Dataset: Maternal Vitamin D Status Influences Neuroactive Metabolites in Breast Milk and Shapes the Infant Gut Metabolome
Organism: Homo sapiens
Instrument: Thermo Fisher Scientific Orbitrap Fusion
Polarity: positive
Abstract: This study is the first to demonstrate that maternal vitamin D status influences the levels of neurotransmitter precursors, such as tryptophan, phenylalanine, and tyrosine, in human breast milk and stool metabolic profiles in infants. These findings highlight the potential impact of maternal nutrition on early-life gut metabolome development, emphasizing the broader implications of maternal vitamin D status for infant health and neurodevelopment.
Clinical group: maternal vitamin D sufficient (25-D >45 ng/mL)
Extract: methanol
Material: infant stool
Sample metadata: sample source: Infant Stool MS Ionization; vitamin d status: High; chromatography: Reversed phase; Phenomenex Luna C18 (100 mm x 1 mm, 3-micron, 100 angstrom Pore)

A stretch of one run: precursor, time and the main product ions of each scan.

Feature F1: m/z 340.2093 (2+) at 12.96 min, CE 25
89.060 / 1.00
124.080 / 0.32
133.086 / 0.98
150.932 / 0.27
150.939 / 0.29
173.546 / 0.32
177.112 / 0.27
195.630 / 0.22
202.078 / 0.75
346.368 / 0.22

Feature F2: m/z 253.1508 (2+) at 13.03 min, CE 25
85.028 / 0.60
88.039 / 1.00
136.578 / 0.34
162.112 / 0.54
171.120 / 0.42
202.078 / 0.36
208.627 / 0.37
274.165 / 0.24
316.212 / 0.36
418.263 / 0.82

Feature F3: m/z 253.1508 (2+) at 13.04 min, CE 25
69.070 / 0.32
85.028 / 0.70
88.039 / 1.00
162.112 / 0.56
171.120 / 0.41
202.078 / 0.40
208.627 / 0.32
274.165 / 0.34
316.211 / 0.32
418.263 / 0.89

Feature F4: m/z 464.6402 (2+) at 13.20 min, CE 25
152.991 / 1.00
173.544 / 0.39
202.078 / 0.56
297.123 / 0.20
452.018 / 0.21
464.641 / 0.20
582.249 / 0.29
583.255 / 0.31
659.047 / 0.20
844.882 / 0.19

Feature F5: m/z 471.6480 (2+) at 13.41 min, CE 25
121.627 / 0.07
134.027 / 1.00
153.492 / 0.08
167.007 / 0.09
173.546 / 0.19
202.078 / 0.25
313.581 / 0.07
337.137 / 0.08
430.224 / 0.12
639.005 / 0.09

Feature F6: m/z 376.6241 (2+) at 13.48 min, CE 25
120.011 / 0.28
151.983 / 0.41
152.991 / 0.88
173.545 / 0.29
202.078 / 0.63
297.123 / 0.57
307.111 / 0.64
323.096 / 1.00
367.620 / 0.56
649.152 / 0.28

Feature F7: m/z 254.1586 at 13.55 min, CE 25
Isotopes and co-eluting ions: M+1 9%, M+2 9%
58.995 / 0.44
64.947 / 0.27
69.070 / 0.33
85.028 / 0.97
86.990 / 0.51
105.000 / 0.45
162.113 / 0.42
202.078 / 1.00
236.938 / 0.31
240.853 / 0.31

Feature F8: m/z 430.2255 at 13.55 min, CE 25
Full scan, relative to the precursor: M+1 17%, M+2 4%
89.060 / 0.31
98.984 / 0.34
202.078 / 0.72
208.953 / 0.39
255.211 / 0.63
285.222 / 0.29
303.231 / 0.25
314.248 / 0.43
332.259 / 0.58
430.226 / 1.00

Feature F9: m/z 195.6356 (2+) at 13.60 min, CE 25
72.937 / 0.11
89.060 / 0.07
90.948 / 0.10
112.967 / 0.04
113.964 / 1.00
131.974 / 0.27
138.066 / 0.08
154.990 / 0.04

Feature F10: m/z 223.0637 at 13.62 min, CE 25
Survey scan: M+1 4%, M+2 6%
113.964 / 1.00
131.974 / 0.23
132.959 / 0.27
141.958 / 0.73
155.975 / 0.71
159.969 / 0.37
177.957 / 0.37
200.973 / 0.48
202.078 / 0.26
223.064 / 0.47

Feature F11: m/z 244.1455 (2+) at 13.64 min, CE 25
85.028 / 0.67
88.039 / 0.38
107.049 / 0.35
121.065 / 0.29
162.113 / 1.00
202.078 / 0.88
235.632 / 0.39
247.114 / 0.30
298.099 / 0.31
298.200 / 0.30

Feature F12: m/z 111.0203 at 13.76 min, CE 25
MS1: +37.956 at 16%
72.937 / 0.08
77.999 / 0.29
87.004 / 1.00
88.004 / 0.44
90.948 / 0.14
96.009 / 0.04
97.009 / 0.12
108.958 / 0.06

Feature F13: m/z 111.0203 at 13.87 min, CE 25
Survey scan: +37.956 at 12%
72.937 / 0.09
77.999 / 0.28
87.004 / 1.00
88.004 / 0.43
90.948 / 0.14
97.009 / 0.11
108.958 / 0.06

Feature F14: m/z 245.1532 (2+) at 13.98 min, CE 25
85.028 / 1.00
88.040 / 0.33
105.001 / 0.27
162.113 / 0.66
173.548 / 0.34
202.078 / 0.76
312.218 / 0.65
368.279 / 0.47
369.284 / 0.31
402.267 / 0.27

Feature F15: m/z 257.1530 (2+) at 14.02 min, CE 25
81.070 / 0.31
85.028 / 1.00
88.039 / 0.36
95.086 / 0.30
144.102 / 0.23
147.589 / 0.54
154.596 / 0.53
161.604 / 0.34
162.112 / 0.96
168.612 / 0.51

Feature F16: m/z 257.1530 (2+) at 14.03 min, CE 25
81.070 / 0.26
85.028 / 1.00
88.039 / 0.36
95.086 / 0.28
147.589 / 0.41
154.596 / 0.48
161.604 / 0.36
162.112 / 0.93
168.612 / 0.52
426.267 / 0.31

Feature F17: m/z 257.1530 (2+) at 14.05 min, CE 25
81.070 / 0.27
85.028 / 1.00
88.039 / 0.34
95.086 / 0.28
144.102 / 0.25
147.589 / 0.35
154.596 / 0.40
161.604 / 0.28
162.113 / 0.81
168.612 / 0.35

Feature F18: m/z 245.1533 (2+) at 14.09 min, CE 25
85.028 / 1.00
88.039 / 0.59
144.567 / 0.33
162.112 / 0.61
202.078 / 0.39
298.201 / 0.28
312.217 / 0.82
313.220 / 0.29
368.281 / 0.41
402.268 / 0.38

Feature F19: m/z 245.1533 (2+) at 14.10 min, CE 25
85.028 / 1.00
88.039 / 0.34
144.567 / 0.28
162.112 / 0.56
199.151 / 0.34
202.078 / 0.37
284.186 / 0.35
298.202 / 0.55
312.217 / 0.66
368.280 / 0.46

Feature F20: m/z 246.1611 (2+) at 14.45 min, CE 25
85.028 / 0.68
86.990 / 0.27
124.087 / 0.40
169.274 / 0.29
173.544 / 0.46
202.078 / 0.72
205.060 / 1.00
223.158 / 0.32
314.232 / 0.30
370.295 / 0.43

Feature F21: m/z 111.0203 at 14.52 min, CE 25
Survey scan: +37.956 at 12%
69.045 / 0.04
72.937 / 0.09
77.999 / 0.30
87.004 / 1.00
88.004 / 0.38
90.948 / 0.14
96.009 / 0.06
97.009 / 0.10
108.958 / 0.07

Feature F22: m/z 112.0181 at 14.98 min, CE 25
53.910 / 0.07
57.935 / 0.08
88.004 / 1.00
89.002 / 0.77
97.010 / 0.25
98.007 / 0.15
107.012 / 0.08

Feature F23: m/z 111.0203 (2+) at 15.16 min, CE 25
87.004 / 1.00
96.009 / 0.53
97.009 / 0.46
98.512 / 0.72
99.512 / 0.13
108.517 / 0.23
113.964 / 0.68
115.964 / 0.19
131.974 / 0.61
154.990 / 0.15

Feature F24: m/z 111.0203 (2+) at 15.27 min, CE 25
77.999 / 0.27
87.004 / 1.00
88.004 / 0.38
89.507 / 0.09
97.010 / 0.10
98.512 / 0.18
113.964 / 0.66
115.964 / 0.14
131.974 / 0.28
133.975 / 0.08

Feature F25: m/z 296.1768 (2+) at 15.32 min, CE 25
85.028 / 1.00
117.070 / 0.21
121.101 / 0.21
133.101 / 0.23
173.545 / 0.31
202.078 / 0.25
235.667 / 0.47
256.155 / 0.28
296.178 / 0.35
299.062 / 0.60

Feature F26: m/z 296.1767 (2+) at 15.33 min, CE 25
79.054 / 0.19
81.070 / 0.17
85.028 / 1.00
119.085 / 0.21
144.102 / 0.22
202.078 / 0.24
235.667 / 0.35
256.155 / 0.22
296.177 / 0.37
299.062 / 0.50

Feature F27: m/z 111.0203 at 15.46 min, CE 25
72.937 / 0.09
77.999 / 0.26
87.004 / 1.00
88.004 / 0.31
90.948 / 0.16
96.009 / 0.05
97.009 / 0.12
108.958 / 0.06

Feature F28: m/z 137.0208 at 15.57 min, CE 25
95.049 / 0.07
109.011 / 0.36
137.025 / 1.00

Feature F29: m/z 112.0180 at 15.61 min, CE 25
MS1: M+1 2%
69.955 / 0.09
73.003 / 0.07
97.009 / 1.00
98.007 / 0.77
100.011 / 0.09
106.015 / 0.24
107.013 / 0.17

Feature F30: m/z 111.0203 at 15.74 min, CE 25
69.045 / 0.07
72.937 / 0.09
87.004 / 1.00
90.948 / 0.18
96.009 / 0.60
97.010 / 0.41
99.014 / 0.05
106.015 / 0.08
108.958 / 0.09
111.020 / 0.07

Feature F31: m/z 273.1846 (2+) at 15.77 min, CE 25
85.028 / 1.00
150.915 / 0.38
194.941 / 0.47
202.078 / 0.87
256.263 / 0.38
273.185 / 0.87
447.250 / 0.47
475.283 / 0.62
489.302 / 0.45
490.304 / 0.40

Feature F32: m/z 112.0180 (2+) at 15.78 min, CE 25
88.004 / 1.00
88.503 / 0.22
89.002 / 0.69
97.010 / 0.35
98.007 / 0.19
99.512 / 0.45
100.510 / 0.17
115.964 / 0.47
117.959 / 0.27
133.974 / 0.17

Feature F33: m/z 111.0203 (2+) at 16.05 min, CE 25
77.999 / 0.29
87.004 / 1.00
88.004 / 0.41
89.507 / 0.10
97.010 / 0.11
98.512 / 0.23
99.512 / 0.14
113.964 / 0.74
115.964 / 0.16
131.974 / 0.25

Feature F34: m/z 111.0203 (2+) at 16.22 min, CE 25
77.999 / 0.25
87.004 / 1.00
88.004 / 0.36
89.507 / 0.09
97.010 / 0.10
98.512 / 0.20
99.512 / 0.10
113.964 / 0.63
115.964 / 0.13
131.974 / 0.25

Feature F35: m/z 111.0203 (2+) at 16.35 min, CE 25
77.999 / 0.23
87.004 / 1.00
88.004 / 0.36
89.507 / 0.09
97.010 / 0.11
98.512 / 0.18
99.512 / 0.13
113.964 / 0.65
115.964 / 0.18
131.974 / 0.26

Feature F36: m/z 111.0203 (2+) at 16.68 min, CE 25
77.999 / 0.27
87.004 / 1.00
88.004 / 0.41
89.507 / 0.10
97.009 / 0.11
98.512 / 0.22
99.512 / 0.13
113.964 / 0.62
115.964 / 0.16
131.974 / 0.24

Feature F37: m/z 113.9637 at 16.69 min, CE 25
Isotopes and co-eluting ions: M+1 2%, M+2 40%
68.050 / 0.67
69.070 / 0.59
71.029 / 0.30
72.081 / 0.36
79.054 / 0.47
80.034 / 1.00
81.100 / 0.31
86.060 / 0.47
96.081 / 0.67

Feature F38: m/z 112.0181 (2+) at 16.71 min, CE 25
97.009 / 1.00
98.007 / 0.63
99.512 / 0.34
106.015 / 0.23
107.013 / 0.21
108.517 / 0.57
109.515 / 0.38
115.964 / 0.50
133.975 / 0.30
135.970 / 0.22

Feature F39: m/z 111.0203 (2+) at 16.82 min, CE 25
87.004 / 1.00
96.009 / 0.57
97.009 / 0.47
98.512 / 0.87
108.517 / 0.34
113.964 / 0.71
115.964 / 0.21
131.974 / 0.66
133.975 / 0.19
154.990 / 0.17

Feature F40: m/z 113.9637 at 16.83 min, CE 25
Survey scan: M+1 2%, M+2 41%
68.050 / 0.49
69.070 / 0.62
71.029 / 1.00
79.054 / 0.54
86.060 / 0.41
91.001 / 0.32
91.057 / 0.34
96.081 / 0.52

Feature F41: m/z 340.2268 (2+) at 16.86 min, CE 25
116.116 / 0.38
129.102 / 0.46
141.796 / 0.43
162.877 / 0.44
173.542 / 0.43
173.549 / 0.63
178.857 / 0.41
192.433 / 0.42
202.078 / 1.00
413.187 / 0.45

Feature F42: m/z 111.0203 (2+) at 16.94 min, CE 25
87.004 / 0.88
96.009 / 0.46
97.009 / 0.60
98.512 / 1.00
99.512 / 0.15
108.517 / 0.32
113.964 / 0.80
115.964 / 0.25
131.974 / 0.67
154.990 / 0.24

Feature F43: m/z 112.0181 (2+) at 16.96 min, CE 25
88.004 / 1.00
88.503 / 0.16
89.002 / 0.76
97.010 / 0.29
99.512 / 0.29
100.510 / 0.29
115.964 / 0.53
116.972 / 0.14
117.959 / 0.27
202.078 / 0.14

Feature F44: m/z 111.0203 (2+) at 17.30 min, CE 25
87.004 / 1.00
96.009 / 0.45
97.009 / 0.59
98.512 / 0.87
108.518 / 0.21
113.964 / 0.75
115.964 / 0.28
131.974 / 0.64
133.975 / 0.18
154.990 / 0.19

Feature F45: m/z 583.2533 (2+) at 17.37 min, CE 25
297.123 / 0.57
298.127 / 0.09
299.139 / 0.04
583.255 / 1.00
585.261 / 0.03

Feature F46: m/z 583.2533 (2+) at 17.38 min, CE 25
297.123 / 0.23
298.127 / 0.06
299.139 / 0.02
583.253 / 1.00
585.261 / 0.11
586.264 / 0.01

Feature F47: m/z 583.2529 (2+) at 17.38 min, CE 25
173.546 / 0.13
202.078 / 0.05
297.123 / 1.00
298.127 / 0.82
299.129 / 0.16
300.142 / 0.07

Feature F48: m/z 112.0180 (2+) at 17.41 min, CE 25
88.004 / 1.00
88.503 / 0.26
89.002 / 0.66
97.009 / 0.14
98.007 / 0.18
99.512 / 0.39
115.964 / 0.44
116.972 / 0.15
117.959 / 0.20
202.078 / 0.13

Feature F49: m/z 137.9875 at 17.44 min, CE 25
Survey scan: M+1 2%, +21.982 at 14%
56.013 / 0.49
83.990 / 0.50
114.971 / 1.00
118.845 / 0.58

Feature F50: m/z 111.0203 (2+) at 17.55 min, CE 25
77.999 / 0.36
87.004 / 1.00
88.004 / 0.48
89.507 / 0.10
97.009 / 0.17
98.512 / 0.29
99.512 / 0.15
113.964 / 0.81
115.964 / 0.28
131.974 / 0.29

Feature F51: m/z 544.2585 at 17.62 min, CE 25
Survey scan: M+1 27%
408.175 / 0.31
424.170 / 0.08
426.185 / 1.00
427.189 / 0.29
444.196 / 0.39
445.199 / 0.09
462.206 / 0.41
463.212 / 0.23
480.217 / 0.18
521.243 / 0.08

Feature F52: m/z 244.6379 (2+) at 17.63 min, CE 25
72.908 / 0.34
150.914 / 0.36
150.932 / 0.69
150.939 / 0.63
161.961 / 0.38
173.544 / 0.64
202.078 / 1.00
312.805 / 0.38
314.199 / 0.35
378.889 / 0.41

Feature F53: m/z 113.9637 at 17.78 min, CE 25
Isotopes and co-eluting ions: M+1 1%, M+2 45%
68.050 / 0.79
69.070 / 0.70
71.029 / 0.42
79.054 / 1.00
80.035 / 0.75
86.060 / 0.75
91.001 / 0.46
94.045 / 0.45
96.081 / 0.81

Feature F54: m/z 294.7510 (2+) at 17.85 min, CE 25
85.201 / 0.34
103.774 / 0.34
129.549 / 0.34
173.542 / 0.36
188.758 / 0.37
202.078 / 0.82
220.129 / 1.00
238.140 / 1.00
249.206 / 0.36
277.217 / 0.47

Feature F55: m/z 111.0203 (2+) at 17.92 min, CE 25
77.999 / 0.34
87.004 / 1.00
88.004 / 0.43
89.507 / 0.10
97.010 / 0.14
98.512 / 0.23
99.512 / 0.13
113.964 / 0.63
115.964 / 0.22
131.974 / 0.27

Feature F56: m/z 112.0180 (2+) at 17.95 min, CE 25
88.004 / 1.00
89.002 / 0.71
97.010 / 0.29
98.007 / 0.23
99.512 / 0.25
100.510 / 0.21
115.964 / 0.53
117.959 / 0.29
133.975 / 0.23
135.970 / 0.20

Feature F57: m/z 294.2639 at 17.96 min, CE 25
59.049 / 0.63
59.906 / 0.40
104.089 / 0.43
149.023 / 0.51
202.078 / 1.00
202.094 / 0.46
220.129 / 0.91
238.140 / 0.99

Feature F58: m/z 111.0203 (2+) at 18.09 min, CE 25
77.999 / 0.32
87.004 / 1.00
88.004 / 0.44
97.010 / 0.17
98.512 / 0.33
99.512 / 0.25
113.964 / 0.72
115.964 / 0.24
131.974 / 0.28
133.974 / 0.10

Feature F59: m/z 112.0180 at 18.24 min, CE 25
78.024 / 0.09
97.009 / 1.00
98.007 / 0.75
100.011 / 0.16
106.015 / 0.13
107.013 / 0.15

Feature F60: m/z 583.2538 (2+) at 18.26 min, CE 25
251.118 / 0.03
343.129 / 0.10
344.132 / 0.02
565.244 / 0.02
566.231 / 0.03
567.230 / 0.01
568.231 / 0.03
569.236 / 0.01
583.255 / 1.00
585.260 / 0.02

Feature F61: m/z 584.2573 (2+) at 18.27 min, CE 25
251.118 / 0.05
343.129 / 0.18
344.132 / 0.05
495.202 / 0.02
565.245 / 0.03
566.231 / 0.05
567.232 / 0.03
568.232 / 0.04
569.235 / 0.03
584.258 / 1.00

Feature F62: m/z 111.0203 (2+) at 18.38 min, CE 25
87.004 / 0.94
96.009 / 0.55
97.009 / 0.58
98.512 / 1.00
108.517 / 0.28
111.020 / 0.20
113.964 / 0.74
115.964 / 0.26
131.974 / 0.64
154.990 / 0.21

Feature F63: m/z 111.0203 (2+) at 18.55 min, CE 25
87.004 / 0.97
96.009 / 0.49
97.010 / 0.81
98.512 / 1.00
99.512 / 0.23
108.518 / 0.36
113.964 / 0.87
115.964 / 0.36
131.974 / 0.73
154.990 / 0.32

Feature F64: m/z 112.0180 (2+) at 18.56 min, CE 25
88.004 / 1.00
88.503 / 0.26
89.002 / 0.83
97.010 / 0.47
98.007 / 0.25
99.512 / 0.44
100.510 / 0.29
115.964 / 0.50
117.959 / 0.28
133.974 / 0.19

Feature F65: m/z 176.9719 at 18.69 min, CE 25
51.897 / 0.05
55.065 / 0.05
79.963 / 0.04
121.028 / 0.10
134.071 / 0.05
136.021 / 0.49
138.905 / 0.05
149.023 / 1.00

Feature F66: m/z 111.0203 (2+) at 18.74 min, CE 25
87.004 / 0.95
96.009 / 0.54
97.010 / 0.74
98.512 / 1.00
108.518 / 0.36
111.020 / 0.22
113.964 / 0.83
115.964 / 0.31
131.974 / 0.68
154.990 / 0.24

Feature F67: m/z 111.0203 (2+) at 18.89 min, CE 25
87.004 / 0.88
96.009 / 0.54
97.009 / 0.58
98.512 / 1.00
108.517 / 0.44
113.964 / 0.63
115.964 / 0.31
131.974 / 0.63
133.975 / 0.20
154.990 / 0.23

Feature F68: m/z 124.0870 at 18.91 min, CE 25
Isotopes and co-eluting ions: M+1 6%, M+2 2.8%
56.965 / 0.06
72.009 / 0.04
79.018 / 0.12
82.053 / 0.05
96.044 / 0.08
120.900 / 0.04
124.087 / 1.00

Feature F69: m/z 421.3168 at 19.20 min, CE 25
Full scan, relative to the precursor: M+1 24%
376.259 / 1.00
377.262 / 0.16
421.317 / 0.16

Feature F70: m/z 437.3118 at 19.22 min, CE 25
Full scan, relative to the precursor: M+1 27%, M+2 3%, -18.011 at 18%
376.259 / 1.00
377.263 / 0.18

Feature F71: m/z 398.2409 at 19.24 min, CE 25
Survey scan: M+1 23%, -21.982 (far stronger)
398.192 / 0.01
398.241 / 1.00
398.303 / 0.01

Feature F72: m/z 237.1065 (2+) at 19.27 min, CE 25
78.572 / 0.25
171.608 / 0.27
172.977 / 0.62
173.546 / 1.00
190.988 / 0.30
195.088 / 0.47
202.078 / 0.55
224.602 / 0.31
267.195 / 0.27
279.705 / 0.24

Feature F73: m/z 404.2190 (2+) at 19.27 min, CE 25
302.186 / 0.09
376.259 / 1.00
377.263 / 0.17
404.221 / 0.22
432.179 / 0.79
433.182 / 0.13
434.175 / 0.20
450.191 / 0.05
473.205 / 0.09

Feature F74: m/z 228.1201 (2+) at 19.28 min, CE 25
91.956 / 0.14
114.971 / 0.48
119.950 / 0.11
135.945 / 0.12
163.940 / 1.00
181.951 / 0.37
186.956 / 0.59
207.607 / 0.13
216.612 / 0.58
217.114 / 0.20

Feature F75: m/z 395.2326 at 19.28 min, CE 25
376.259 / 0.38
377.262 / 1.00
378.265 / 0.28
395.233 / 0.06

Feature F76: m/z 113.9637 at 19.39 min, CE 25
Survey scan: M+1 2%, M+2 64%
55.054 / 0.40
68.050 / 0.42
69.070 / 0.85
71.029 / 0.99
74.941 / 0.37
79.054 / 1.00
86.060 / 0.59
90.001 / 0.38
91.001 / 0.76
96.081 / 0.87

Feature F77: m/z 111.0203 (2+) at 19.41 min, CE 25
69.045 / 0.13
77.999 / 0.27
87.004 / 1.00
88.004 / 0.60
97.010 / 0.19
98.512 / 0.30
99.512 / 0.24
113.964 / 0.76
115.964 / 0.34
131.974 / 0.32

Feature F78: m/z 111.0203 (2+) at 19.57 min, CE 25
87.004 / 1.00
96.009 / 0.53
97.009 / 0.77
98.512 / 0.98
99.512 / 0.30
108.517 / 0.45
113.964 / 0.84
115.964 / 0.39
131.974 / 0.67
154.990 / 0.27

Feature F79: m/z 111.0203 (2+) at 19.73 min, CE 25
77.999 / 0.29
87.004 / 1.00
88.004 / 0.70
88.503 / 0.15
97.009 / 0.16
98.512 / 0.17
99.512 / 0.25
113.964 / 0.72
115.964 / 0.26
131.974 / 0.30

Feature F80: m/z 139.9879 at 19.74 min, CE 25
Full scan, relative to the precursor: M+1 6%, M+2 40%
55.054 / 0.46
59.930 / 0.39
63.942 / 0.28
84.997 / 0.25
101.060 / 0.45
103.016 / 0.26
118.967 / 1.00
121.162 / 0.25

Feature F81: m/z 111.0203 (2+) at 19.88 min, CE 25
87.004 / 0.67
96.009 / 0.47
97.009 / 0.66
98.512 / 1.00
108.517 / 0.44
111.020 / 0.28
113.964 / 0.80
115.964 / 0.35
131.974 / 0.63
154.990 / 0.26

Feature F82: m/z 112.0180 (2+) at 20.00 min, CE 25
88.004 / 1.00
88.503 / 0.27
89.002 / 0.72
97.009 / 0.30
98.007 / 0.35
99.512 / 0.36
100.510 / 0.32
115.964 / 0.53
117.959 / 0.24
133.975 / 0.27

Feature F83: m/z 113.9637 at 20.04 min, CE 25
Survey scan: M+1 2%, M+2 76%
68.050 / 0.43
69.070 / 0.42
71.029 / 1.00
79.054 / 0.52
86.060 / 0.40
89.914 / 0.28
90.001 / 0.45
91.058 / 0.47
92.070 / 0.27
96.081 / 0.55

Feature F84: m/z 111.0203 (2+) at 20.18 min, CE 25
87.004 / 1.00
96.009 / 0.65
97.009 / 0.81
98.512 / 0.85
99.512 / 0.34
108.517 / 0.51
113.964 / 0.76
115.964 / 0.36
131.974 / 0.53
154.990 / 0.30

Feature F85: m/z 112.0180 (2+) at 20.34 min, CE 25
88.004 / 1.00
88.503 / 0.24
89.002 / 0.67
98.007 / 0.26
99.512 / 0.38
100.510 / 0.24
115.964 / 0.45
117.959 / 0.34
133.975 / 0.23
135.970 / 0.19

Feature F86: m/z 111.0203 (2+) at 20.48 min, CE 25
69.045 / 0.33
87.004 / 0.95
96.009 / 0.44
97.010 / 1.00
98.512 / 0.97
99.512 / 0.39
108.518 / 0.57
113.964 / 0.77
115.964 / 0.50
131.974 / 0.75

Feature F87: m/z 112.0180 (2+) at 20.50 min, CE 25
88.004 / 1.00
88.503 / 0.25
89.002 / 0.65
97.009 / 0.27
98.007 / 0.18
99.512 / 0.22
100.510 / 0.17
115.964 / 0.38
117.959 / 0.23
133.974 / 0.16

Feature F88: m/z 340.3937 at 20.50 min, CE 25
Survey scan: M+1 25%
119.117 / 0.01
173.908 / 0.01
202.078 / 0.04
337.999 / 0.01
340.394 / 1.00

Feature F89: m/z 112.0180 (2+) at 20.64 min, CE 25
88.004 / 1.00
88.503 / 0.33
89.002 / 0.66
97.009 / 0.21
99.512 / 0.44
100.510 / 0.32
115.964 / 0.54
116.972 / 0.14
117.959 / 0.36
202.078 / 0.15

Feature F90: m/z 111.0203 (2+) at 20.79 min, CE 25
69.045 / 0.39
87.004 / 0.84
96.009 / 0.42
97.009 / 0.92
98.512 / 1.00
99.512 / 0.41
108.517 / 0.53
113.964 / 0.75
115.964 / 0.44
131.974 / 0.60

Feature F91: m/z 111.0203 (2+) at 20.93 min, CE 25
69.045 / 0.34
87.004 / 0.77
96.009 / 0.34
97.009 / 0.79
98.512 / 1.00
108.517 / 0.66
111.020 / 0.35
113.964 / 0.75
115.964 / 0.35
131.974 / 0.57

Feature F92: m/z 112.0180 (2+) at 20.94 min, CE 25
88.004 / 1.00
88.503 / 0.40
89.002 / 0.45
97.009 / 0.43
98.007 / 0.28
99.512 / 0.39
100.510 / 0.26
115.964 / 0.51
117.959 / 0.28
133.975 / 0.27

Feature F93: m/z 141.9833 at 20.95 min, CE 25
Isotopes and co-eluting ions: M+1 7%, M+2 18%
55.054 / 0.57
59.930 / 0.55
100.076 / 0.68
101.060 / 0.62
114.893 / 0.42
118.967 / 1.00
129.919 / 0.29
141.984 / 0.53

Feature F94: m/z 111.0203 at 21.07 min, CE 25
69.045 / 0.41
87.004 / 0.97
88.004 / 0.12
90.948 / 0.20
96.009 / 0.45
97.010 / 1.00
99.014 / 0.10
100.011 / 0.13
106.015 / 0.37
111.020 / 0.34

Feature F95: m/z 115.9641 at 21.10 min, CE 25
70.065 / 1.00
74.060 / 0.92
74.096 / 0.28
88.076 / 0.38
93.037 / 0.25

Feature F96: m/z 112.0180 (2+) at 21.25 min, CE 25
88.004 / 1.00
88.503 / 0.28
89.002 / 0.72
97.009 / 0.29
99.512 / 0.55
100.011 / 0.21
100.510 / 0.21
115.964 / 0.46
117.959 / 0.23
133.975 / 0.16

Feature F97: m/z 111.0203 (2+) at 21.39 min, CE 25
69.045 / 0.25
77.999 / 0.30
87.004 / 0.92
88.004 / 1.00
97.009 / 0.16
98.512 / 0.25
99.512 / 0.34
113.964 / 0.65
115.964 / 0.44
131.974 / 0.22

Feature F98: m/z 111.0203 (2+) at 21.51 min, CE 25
69.045 / 0.43
87.004 / 0.66
97.009 / 1.00
98.512 / 0.97
99.512 / 0.48
108.517 / 0.60
111.020 / 0.47
113.964 / 0.63
115.964 / 0.58
131.974 / 0.52

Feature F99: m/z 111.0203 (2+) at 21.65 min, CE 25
69.045 / 0.34
87.004 / 0.74
96.009 / 0.36
97.010 / 1.00
98.512 / 0.77
108.518 / 0.51
111.020 / 0.41
113.964 / 0.60
115.964 / 0.46
131.974 / 0.47

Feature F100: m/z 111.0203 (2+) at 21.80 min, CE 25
69.045 / 0.50
87.004 / 0.68
96.009 / 0.39
97.010 / 1.00
98.512 / 0.72
108.518 / 0.51
111.020 / 0.38
113.964 / 0.57
115.964 / 0.52
131.974 / 0.46
